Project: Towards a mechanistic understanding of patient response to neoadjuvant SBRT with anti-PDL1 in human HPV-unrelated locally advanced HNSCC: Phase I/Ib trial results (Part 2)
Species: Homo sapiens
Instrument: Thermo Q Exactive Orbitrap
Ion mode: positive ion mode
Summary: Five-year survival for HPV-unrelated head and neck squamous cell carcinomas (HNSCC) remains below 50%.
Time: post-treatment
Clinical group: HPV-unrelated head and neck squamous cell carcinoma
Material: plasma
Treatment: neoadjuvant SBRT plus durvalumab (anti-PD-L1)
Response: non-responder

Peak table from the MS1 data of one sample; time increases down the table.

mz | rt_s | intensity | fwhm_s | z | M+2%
132.048 | 63 | 4.1e4 | 10 | - | -
127.039 | 63 | 3.9e4 | 3 | - | -
75.935 | 63 | 3.0e4 | 3 | - | -
72.044 | 64 | 4.0e4 | 43 | - | -
372.995 | 64 | 3.8e4 | 5 | - | -
171.959 | 64 | 3.7e4 | 5 | - | -
69.994 | 64 | 4.6e4 | 4 | - | -
193.999 | 65 | 3.1e4 | 3 | - | -
153.066 | 65 | 3.8e5 | 10 | - | -
81.053 | 65 | 1.5e5 | 24 | - | -
489.958 | 65 | 1.5e5 | 30 | - | -
119.957 | 65 | 7.1e4 | 49 | - | -
87.044 | 65 | 4.7e4 | 56 | - | -
122.060 | 65 | 4.5e4 | 14 | - | -
174.112 | 65 | 3.4e4 | 5 | - | -
101.096 | 65 | 3.2e4 | 2 | - | -
133.530 | 65 | 2.8e4 | 3 | - | -
373.015 | 65 | 9.6e4 | 34 | - | -
198.052 | 65 | 5.1e4 | 9 | - | -
157.097 | 65 | 4.3e4 | 3 | - | -
99.080 | 65 | 3.6e4 | 8 | - | -
291.950 | 65 | 3.5e4 | 2 | - | -
181.026 | 66 | 2.0e5 | 7 | - | -
195.962 | 66 | 3.4e4 | 10 | - | -
324.001 | 66 | 3.1e4 | 4 | - | -
187.096 | 66 | 2.6e4 | 3 | - | -
218.138 | 66 | 2.2e5 | 5 | - | -
92.071 | 66 | 3.3e4 | 5 | - | -
157.994 | 66 | 5.8e4 | 5 | - | -
214.939 | 66 | 5.3e4 | 34 | - | -
102.508 | 66 | 4.3e4 | 2 | - | -
483.981 | 66 | 4.2e4 | 8 | - | -
101.011 | 67 | 5.0e4 | 8 | - | -
445.969 | 67 | 4.5e4 | 36 | - | -
166.004 | 67 | 3.3e4 | 11 | - | -
227.200 | 67 | 3.3e4 | 3 | - | -
173.984 | 67 | 3.1e4 | 7 | - | -
388.046 | 67 | 7.4e4 | 31 | - | -
126.091 | 67 | 4.1e4 | 11 | - | -
196.017 | 67 | 3.3e4 | 2 | - | -
141.102 | 68 | 5.8e4 | 25 | - | -
520.956 | 68 | 4.3e4 | 15 | - | -
133.097 | 68 | 3.9e4 | 11 | - | -
127.087 | 68 | 3.6e4 | 9 | - | -
631.803 | 68 | 3.2e4 | 6 | - | -
174.113 | 68 | 3.1e4 | 6 | - | -
145.097 | 68 | 3.0e4 | 4 | - | -
127.075 | 68 | 5.4e4 | 5 | - | -
378.041 | 69 | 1.2e5 | 40 | - | -
285.908 | 69 | 3.5e4 | 3 | - | -
94.065 | 69 | 3.0e4 | 6 | - | -
101.096 | 69 | 2.8e4 | 7 | - | -
79.042 | 69 | 3.5e5 | 23 | - | -
509.991 | 69 | 3.7e4 | 9 | - | -
120.965 | 69 | 3.5e4 | 3 | - | -
208.039 | 69 | 2.7e4 | 5 | - | -
125.060 | 70 | 3.4e4 | 6 | - | -
352.045 | 70 | 3.2e4 | 3 | - | -
199.180 | 70 | 3.0e4 | 5 | - | -
242.034 | 70 | 5.9e4 | 19 | - | -
234.133 | 70 | 5.0e4 | 50 | - | -
493.995 | 70 | 5.0e4 | 42 | - | -
97.040 | 70 | 4.1e4 | 36 | - | -
176.128 | 70 | 4.0e4 | 8 | - | -
187.931 | 70 | 4.0e4 | 13 | - | -
145.134 | 71 | 9.7e4 | 23 | - | -
83.068 | 71 | 7.2e4 | 25 | - | -
190.050 | 71 | 4.1e4 | 8 | - | -
118.527 | 71 | 3.9e4 | 6 | - | -
241.216 | 71 | 3.6e4 | 14 | - | -
139.112 | 71 | 2.8e4 | 5 | - | -
228.232 | 71 | 2.8e4 | 2 | - | -
483.982 | 71 | 3.7e4 | 5 | - | -
167.056 | 71 | 3.2e4 | 5 | - | -
113.518 | 71 | 3.1e4 | 3 | - | -
92.071 | 71 | 4.1e4 | 5 | - | -
187.981 | 71 | 3.9e4 | 13 | - | -
107.019 | 71 | 3.6e4 | 13 | - | -
139.087 | 71 | 3.5e4 | 11 | - | -
125.107 | 72 | 1.8e5 | 23 | - | -
199.001 | 72 | 1.3e5 | 52 | - | -
144.138 | 72 | 1.0e5 | 23 | - | -
172.018 | 72 | 6.2e4 | 40 | - | -
100.087 | 72 | 5.3e4 | 35 | - | -
484.979 | 72 | 5.1e4 | 27 | - | -
202.974 | 72 | 4.8e4 | 9 | - | -
234.956 | 72 | 4.7e4 | 38 | - | -
133.530 | 72 | 4.5e4 | 4 | - | -
205.097 | 72 | 3.9e4 | 11 | - | -
171.138 | 72 | 3.8e4 | 6 | - | -
155.933 | 72 | 3.3e4 | 4 | - | -
136.062 | 72 | 3.0e4 | 11 | - | -
247.964 | 72 | 2.8e4 | 2 | - | -
109.022 | 72 | 6.5e4 | 9 | - | -
213.185 | 72 | 3.3e4 | 5 | - | -
163.971 | 72 | 3.1e4 | 10 | - | -
201.008 | 73 | 1.3e5 | 18 | - | -
102.508 | 73 | 4.0e4 | 12 | - | -
252.071 | 74 | 5.6e4 | 13 | - | -
224.076 | 74 | 7.8e4 | 12 | - | -
338.016 | 74 | 6.0e4 | 39 | - | -
87.092 | 74 | 2.5e5 | 21 | - | -
176.013 | 74 | 1.2e5 | 47 | - | -
128.118 | 74 | 5.7e4 | 31 | - | -
111.092 | 74 | 5.6e4 | 13 | - | -
179.093 | 74 | 4.1e4 | 16 | - | -
190.050 | 74 | 3.2e4 | 5 | - | -
75.055 | 75 | 2.5e5 | 48 | - | -
153.127 | 75 | 2.7e4 | 7 | - | -
122.547 | 75 | 7.1e4 | 13 | - | -
101.011 | 75 | 6.6e4 | 11 | - | -
127.075 | 75 | 6.0e4 | 4 | - | -
99.014 | 75 | 6.0e4 | 9 | - | -
358.996 | 75 | 4.2e4 | 13 | - | -
468.965 | 75 | 3.4e4 | 3 | - | -
155.070 | 75 | 3.0e4 | 18 | - | -
144.024 | 75 | 2.9e4 | 2 | - | -
197.001 | 75 | 3.2e4 | 5 | - | -
126.055 | 75 | 2.9e4 | 7 | - | -
114.964 | 75 | 2.8e4 | 2 | - | -
112.520 | 76 | 1.7e5 | 29 | - | -
132.035 | 76 | 7.3e4 | 8 | - | -
117.066 | 76 | 5.0e4 | 45 | - | -
223.096 | 76 | 4.0e4 | 17 | - | -
330.915 | 76 | 3.9e4 | 5 | - | -
326.937 | 76 | 3.6e4 | 2 | - | -
86.084 | 76 | 3.6e4 | 12 | - | -
142.098 | 76 | 3.3e4 | 4 | - | -
292.913 | 76 | 3.1e4 | 3 | - | -
130.008 | 76 | 2.8e5 | 53 | - | -
143.997 | 76 | 1.0e5 | 56 | - | -
118.978 | 76 | 8.4e4 | 45 | - | -
103.087 | 76 | 6.9e4 | 14 | - | -
352.046 | 76 | 3.3e4 | 2 | - | -
113.107 | 76 | 3.3e4 | 6 | - | -
486.960 | 77 | 5.0e4 | 14 | - | -
133.975 | 77 | 2.2e5 | 51 | - | -
151.941 | 77 | 1.8e5 | 52 | - | -
160.986 | 77 | 6.6e4 | 11 | - | -
373.160 | 77 | 6.3e4 | 8 | - | -
140.082 | 77 | 4.8e4 | 27 | - | -
170.949 | 77 | 4.3e4 | 25 | - | -
163.970 | 77 | 4.0e4 | 27 | - | -
249.943 | 77 | 3.9e4 | 24 | - | -
509.991 | 77 | 3.8e4 | 7 | - | -
193.999 | 77 | 3.5e4 | 10 | - | -
210.009 | 77 | 3.4e4 | 5 | - | -
520.956 | 77 | 3.3e4 | 5 | - | -
175.985 | 77 | 3.3e4 | 13 | - | -
172.985 | 77 | 3.2e4 | 4 | - | -
176.055 | 77 | 3.0e4 | 4 | - | -
138.055 | 77 | 3.0e4 | 10 | - | -
94.065 | 77 | 2.9e4 | 5 | - | -
124.978 | 77 | 4.1e4 | 33 | - | -
120.965 | 77 | 3.3e4 | 30 | - | -
159.102 | 77 | 2.9e4 | 6 | - | -
211.136 | 77 | 2.8e4 | 3 | - | -
353.045 | 77 | 2.8e4 | 4 | - | -
346.133 | 77 | 2.6e4 | 4 | - | -
144.989 | 77 | 2.5e4 | 3 | - | -
177.956 | 78 | 3.6e4 | 6 | - | -
70.029 | 78 | 4.7e4 | 13 | - | -
345.129 | 78 | 1.9e5 | 8 | - | -
328.102 | 78 | 7.5e4 | 8 | - | -
116.082 | 78 | 3.4e4 | 6 | - | -
197.992 | 78 | 3.0e4 | 4 | - | -
185.154 | 78 | 2.9e4 | 4 | - | -
120.026 | 79 | 4.6e4 | 4 | - | -
127.075 | 80 | 5.1e4 | 4 | - | -
127.972 | 80 | 8.0e4 | 47 | - | -
99.014 | 80 | 7.5e4 | 3 | - | -
137.079 | 80 | 3.3e4 | 10 | - | -
110.514 | 80 | 2.3e4 | 2 | - | -
108.517 | 81 | 3.5e5 | 51 | - | -
88.503 | 81 | 9.8e4 | 37 | - | -
157.122 | 81 | 3.3e4 | 17 | - | -
353.010 | 81 | 2.5e4 | 2 | - | -
118.967 | 81 | 2.2e5 | 52 | - | -
101.509 | 81 | 1.4e5 | 53 | - | -
109.515 | 81 | 1.4e5 | 48 | - | -
310.898 | 81 | 3.9e4 | 33 | - | -
117.965 | 81 | 3.6e4 | 23 | - | -
73.065 | 81 | 3.4e4 | 9 | - | -
192.967 | 81 | 3.3e4 | 5 | - | -
135.970 | 81 | 9.0e4 | 52 | - | -
111.968 | 81 | 5.9e4 | 38 | - | -
352.045 | 82 | 3.1e4 | 10 | - | -
123.080 | 82 | 2.9e4 | 7 | - | -
152.939 | 83 | 2.3e5 | 51 | - | -
126.103 | 83 | 1.2e5 | 13 | - | -
176.972 | 83 | 1.1e5 | 31 | - | -
131.930 | 83 | 1.0e5 | 36 | - | -
149.940 | 83 | 9.2e4 | 30 | - | -
99.055 | 83 | 7.5e4 | 48 | - | -
119.081 | 83 | 7.0e4 | 19 | - | -
113.060 | 83 | 6.5e4 | 63 | - | -
289.889 | 83 | 4.1e4 | 13 | - | -
195.962 | 83 | 4.0e4 | 13 | - | -
69.994 | 83 | 3.6e4 | 9 | - | -
127.087 | 83 | 3.6e4 | 5 | - | -
292.913 | 83 | 3.6e4 | 6 | - | -
114.972 | 83 | 3.5e4 | 4 | - | -
135.927 | 83 | 3.2e4 | 2 | - | -
99.092 | 83 | 3.2e4 | 5 | - | -
326.937 | 83 | 2.9e4 | 7 | - | -
187.096 | 83 | 2.9e4 | 5 | - | -
279.895 | 83 | 2.9e4 | 2 | - | -
161.970 | 83 | 4.1e5 | 51 | - | -
159.969 | 83 | 3.7e5 | 31 | - | -
120.024 | 83 | 2.9e5 | 46 | - | -
148.018 | 83 | 1.8e5 | 43 | - | -
133.930 | 83 | 1.6e5 | 53 | - | -
98.071 | 83 | 1.1e5 | 23 | - | -
174.954 | 83 | 8.5e4 | 17 | - | -
190.993 | 83 | 8.1e4 | 19 | - | -
153.998 | 83 | 7.9e4 | 9 | - | -
154.936 | 83 | 7.3e4 | 46 | - | -
133.530 | 83 | 4.9e4 | 4 | - | -
81.521 | 83 | 4.3e4 | 22 | - | -
211.136 | 83 | 3.7e4 | 8 | - | -
403.967 | 83 | 3.7e4 | 3 | - | -
199.180 | 83 | 3.5e4 | 13 | - | -
171.138 | 83 | 3.4e4 | 10 | - | -
99.080 | 83 | 3.3e4 | 17 | - | -
227.200 | 83 | 3.2e4 | 13 | - | -
195.138 | 83 | 3.1e4 | 14 | - | -
97.065 | 83 | 3.1e4 | 4 | - | -
133.097 | 83 | 3.0e4 | 6 | - | -
144.024 | 83 | 2.8e4 | 7 | - | -
180.978 | 83 | 2.7e4 | 5 | - | -
172.152 | 83 | 2.7e4 | 3 | - | -
166.004 | 83 | 2.6e4 | 4 | - | -
158.972 | 83 | 8.5e4 | 48 | - | -
109.022 | 83 | 7.9e4 | 12 | - | -
160.986 | 83 | 6.4e4 | 5 | - | -
250.941 | 83 | 5.9e4 | 32 | - | -
155.994 | 83 | 5.9e4 | 22 | - | -
117.980 | 83 | 5.1e4 | 36 | - | -
151.075 | 83 | 3.8e4 | 5 | - | -
210.009 | 83 | 2.6e4 | 6 | - | -
137.096 | 83 | 2.6e4 | 7 | - | -
117.970 | 84 | 3.9e5 | 51 | - | -
134.928 | 84 | 1.4e5 | 50 | - | -
167.977 | 84 | 5.7e4 | 20 | - | -
389.988 | 84 | 3.3e4 | 9 | - | -
131.974 | 84 | 2.6e5 | 36 | - | -
98.014 | 84 | 1.3e5 | 62 | - | -
140.962 | 84 | 7.7e4 | 55 | - | -
99.014 | 84 | 6.8e4 | 4 | - | -
127.075 | 84 | 6.2e4 | 7 | - | -
87.004 | 84 | 3.0e4 | 2 | - | -
326.880 | 85 | 3.0e4 | 3 | - | -
149.953 | 85 | 1.5e5 | 12 | - | -
130.966 | 85 | 1.2e5 | 36 | - | -
78.999 | 85 | 6.6e4 | 54 | - | -
167.963 | 85 | 6.2e4 | 11 | - | -
169.960 | 85 | 3.8e4 | 8 | - | -
192.976 | 86 | 1.3e5 | 11 | - | -
97.514 | 86 | 7.4e4 | 36 | - | -
153.949 | 86 | 5.7e4 | 10 | - | -
128.019 | 86 | 5.6e4 | 48 | - | -
359.007 | 86 | 4.7e4 | 23 | - | -
185.115 | 86 | 4.2e4 | 10 | - | -
182.948 | 86 | 3.7e4 | 10 | - | -
187.981 | 86 | 3.6e4 | 4 | - | -
136.062 | 86 | 3.4e4 | 3 | - | -
123.117 | 86 | 3.1e4 | 9 | - | -
114.964 | 86 | 3.1e4 | 4 | - | -
298.894 | 86 | 2.6e4 | 3 | - | -
153.033 | 86 | 2.6e4 | 4 | - | -
170.961 | 86 | 2.5e4 | 3 | - | -
190.979 | 86 | 2.6e5 | 11 | - | -
162.998 | 86 | 1.3e5 | 18 | - | -
102.013 | 86 | 1.1e5 | 48 | - | -
194.975 | 86 | 1.0e5 | 11 | - | -
110.522 | 86 | 9.4e4 | 21 | - | -
151.950 | 86 | 8.7e4 | 10 | - | -
138.986 | 86 | 7.5e4 | 20 | - | -
290.887 | 86 | 6.7e4 | 36 | - | -
171.959 | 86 | 5.1e4 | 27 | - | -
321.885 | 86 | 3.3e4 | 5 | - | -
228.232 | 86 | 3.1e4 | 12 | - | -
79.996 | 86 | 2.9e4 | 8 | - | -
99.014 | 87 | 6.9e4 | 2 | - | -
145.954 | 87 | 1.6e5 | 53 | - | -
115.954 | 87 | 7.4e4 | 48 | - | -
180.950 | 87 | 5.5e4 | 8 | - | -
128.107 | 87 | 5.2e4 | 21 | - | -
187.931 | 87 | 3.0e4 | 10 | - | -
142.961 | 87 | 2.7e4 | 4 | - | -
163.965 | 88 | 1.6e5 | 51 | - | -
153.936 | 88 | 5.7e4 | 53 | - | -
197.992 | 88 | 3.0e4 | 6 | - | -
148.097 | 88 | 5.9e4 | 18 | - | -
87.004 | 88 | 3.1e4 | 5 | - | -
181.122 | 88 | 3.1e4 | 15 | - | -
291.890 | 88 | 3.0e4 | 5 | - | -
155.993 | 88 | 5.3e4 | 3 | - | -
133.097 | 88 | 2.6e4 | 6 | - | -
144.138 | 89 | 1.1e5 | 16 | - | -
117.102 | 89 | 7.6e4 | 15 | - | -
120.102 | 89 | 4.7e4 | 12 | - | -
176.128 | 89 | 3.2e4 | 2 | - | -
224.039 | 89 | 3.0e4 | 3 | - | -
110.522 | 89 | 8.9e4 | 4 | - | -
77.999 | 89 | 3.6e4 | 12 | - | -
160.133 | 89 | 4.3e4 | 12 | - | -
145.960 | 90 | 4.4e4 | 48 | - | -
118.065 | 90 | 3.7e4 | 14 | - | -
326.937 | 90 | 3.1e4 | 3 | - | -
509.991 | 90 | 2.5e4 | 2 | - | -
182.029 | 90 | 2.0e5 | 16 | - | -
210.024 | 90 | 7.9e4 | 18 | - | -
101.012 | 90 | 6.7e4 | 16 | - | -
102.508 | 90 | 4.3e4 | 12 | - | -
293.911 | 90 | 4.0e4 | 32 | - | -
123.080 | 90 | 2.8e4 | 4 | - | -
229.055 | 90 | 4.3e4 | 13 | - | -
88.004 | 91 | 3.7e4 | 12 | - | -
209.092 | 91 | 9.0e4 | 7 | - | -
139.963 | 91 | 4.7e4 | 33 | - | -
128.118 | 91 | 4.6e4 | 8 | - | -
269.009 | 91 | 3.4e4 | 7 | - | -
139.018 | 91 | 3.4e4 | 7 | - | -
326.880 | 91 | 2.7e4 | 4 | - | -
149.060 | 91 | 8.4e4 | 43 | - | -
103.095 | 91 | 7.3e4 | 16 | - | -
137.079 | 91 | 3.0e4 | 11 | - | -
176.958 | 92 | 3.3e4 | 6 | - | -
153.127 | 92 | 3.0e4 | 9 | - | -
195.962 | 92 | 3.4e4 | 6 | - | -
167.090 | 93 | 2.5e5 | 13 | - | -
99.014 | 93 | 5.5e4 | 2 | - | -
155.993 | 93 | 5.4e4 | 8 | - | -
171.138 | 93 | 2.9e4 | 6 | - | -
127.087 | 93 | 2.8e4 | 9 | - | -
192.967 | 93 | 2.7e4 | 5 | - | -
148.977 | 93 | 9.9e4 | 30 | - | -
176.983 | 93 | 4.6e4 | 27 | - | -
279.894 | 93 | 4.2e4 | 5 | - | -
139.087 | 93 | 3.7e4 | 11 | - | -
306.891 | 93 | 3.6e4 | 11 | - | -
168.123 | 93 | 3.4e4 | 6 | - | -
160.097 | 93 | 3.2e4 | 5 | - | -
139.112 | 93 | 3.1e4 | 7 | - | -
297.897 | 93 | 3.1e4 | 7 | - | -
289.889 | 93 | 3.0e4 | 2 | - | -
213.941 | 93 | 2.9e4 | 2 | - | -
104.107 | 93 | 2.9e5 | 15 | - | -
125.107 | 93 | 1.6e5 | 18 | - | -
130.123 | 93 | 4.0e4 | 17 | - | -
73.065 | 93 | 3.2e4 | 12 | - | -
112.076 | 93 | 3.0e4 | 7 | - | -
193.989 | 93 | 2.9e4 | 2 | - | -
114.964 | 93 | 2.7e4 | 5 | - | -
177.956 | 93 | 2.7e4 | 5 | - | -
143.959 | 94 | 3.8e5 | 54 | - | -
252.071 | 94 | 2.0e5 | 16 | - | -
112.520 | 94 | 1.3e5 | 5 | - | -
162.149 | 94 | 6.7e4 | 11 | - | -
159.113 | 94 | 3.5e4 | 10 | - | -
136.062 | 94 | 2.8e4 | 5 | - | -
222.081 | 94 | 2.7e4 | 3 | - | -
224.076 | 94 | 2.5e5 | 12 | - | -
196.091 | 94 | 4.6e4 | 30 | - | -
220.051 | 94 | 4.1e4 | 38 | - | -
173.117 | 94 | 3.1e4 | 22 | - | -
172.985 | 95 | 3.3e4 | 7 | - | -
85.028 | 95 | 2.4e4 | 2 | - | -
160.986 | 95 | 6.0e4 | 10 | - | -
215.010 | 95 | 3.5e4 | 6 | - | -
86.096 | 96 | 2.8e5 | 15 | - | -
199.999 | 96 | 1.3e5 | 45 | - | -
145.134 | 96 | 8.7e4 | 14 | - | -
127.123 | 96 | 4.6e4 | 16 | - | -
141.102 | 96 | 4.3e4 | 17 | - | -
124.097 | 96 | 4.2e4 | 38 | - | -
176.128 | 96 | 4.0e4 | 10 | - | -
98.096 | 96 | 3.6e4 | 10 | - | -
174.112 | 96 | 3.6e4 | 12 | - | -
270.900 | 96 | 3.3e4 | 4 | - | -
181.122 | 96 | 3.2e4 | 8 | - | -
92.071 | 96 | 3.2e4 | 12 | - | -
175.985 | 96 | 3.1e4 | 7 | - | -
166.004 | 96 | 2.9e4 | 9 | - | -
140.082 | 96 | 2.6e4 | 3 | - | -
97.969 | 96 | 2.3e4 | 2 | - | -
266.086 | 96 | 4.5e4 | 12 | - | -
291.890 | 96 | 3.3e4 | 4 | - | -
162.112 | 96 | 3.2e4 | 6 | - | -
249.943 | 96 | 3.1e4 | 4 | - | -
213.185 | 96 | 2.9e4 | 2 | - | -
169.997 | 96 | 2.6e4 | 4 | - | -
115.095 | 96 | 2.4e4 | 4 | - | -
83.085 | 97 | 3.2e4 | 11 | - | -
101.096 | 97 | 3.0e4 | 9 | - | -
304.921 | 99 | 2.6e4 | 2 | - | -
128.071 | 99 | 3.6e4 | 27 | - | -
177.952 | 99 | 3.8e5 | 48 | - | -
236.074 | 99 | 1.3e5 | 30 | - | -
